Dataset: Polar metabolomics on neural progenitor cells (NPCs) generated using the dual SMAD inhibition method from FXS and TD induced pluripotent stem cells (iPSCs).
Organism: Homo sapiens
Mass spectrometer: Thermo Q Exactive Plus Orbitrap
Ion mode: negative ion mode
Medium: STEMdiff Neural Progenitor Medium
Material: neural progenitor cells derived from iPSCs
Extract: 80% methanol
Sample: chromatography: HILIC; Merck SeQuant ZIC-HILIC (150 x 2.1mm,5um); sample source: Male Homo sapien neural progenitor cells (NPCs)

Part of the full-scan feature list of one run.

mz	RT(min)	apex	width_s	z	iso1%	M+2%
227.093	9.91	2.0e5	4	-	-	-
244.120	9.91	2.0e5	4	-	-	-
615.048	9.91	1.9e5	10	-	-	-
131.060	9.91	1.9e5	9	-	-	-
283.095	9.91	1.9e5	10	-	-	-
233.104	9.91	1.9e5	4	-	-	-
724.983	9.91	1.8e5	7	-	-	-
233.068	9.91	1.8e5	10	-	-	-
235.074	9.91	1.7e5	7	-	-	-
226.084	9.91	1.7e5	14	-	-	-
256.120	9.91	1.7e5	4	-	-	-
224.057	9.91	1.7e5	4	-	-	-
223.083	9.91	1.6e5	4	-	-	-
232.120	9.91	1.6e5	4	-	-	-
236.079	9.91	1.6e5	4	-	-	-
254.080	9.91	1.6e5	4	-	-	-
269.080	9.91	1.5e5	14	-	-	-
248.115	9.91	1.5e5	4	-	-	-
312.122	9.91	1.5e5	7	-	-	-
276.100	9.91	1.5e5	9	-	-	-
234.063	9.91	1.5e5	6	-	-	-
231.063	9.91	1.5e5	7	-	-	-
270.100	9.91	1.5e5	9	-	-	-
305.127	9.91	1.5e5	4	-	-	-
247.095	9.91	1.5e5	4	-	-	-
225.078	9.91	1.4e5	4	-	-	-
263.976	9.91	5.1e5	10	-	-	-
615.483	9.91	1.4e5	9	2	39	-
152.985	9.93	2.7e5	10	-	-	-
392.904	9.93	1.5e5	13	-	-	-
545.969	9.94	7.8e5	10	-	-	-
625.935	9.94	6.4e5	16	1	36	-
328.937	9.94	3.8e5	17	-	-	-
516.973	9.94	2.4e5	10	2	37	-
282.522	9.94	1.6e5	11	2	46	-
264.474	9.95	2.6e5	11	-	-	-
390.955	9.96	3.0e5	17	-	-	-
134.046	9.98	5.6e5	49	-	-	-
546.504	9.98	1.4e5	11	2	63	-
685.008	9.98	2.0e5	13	-	-	-
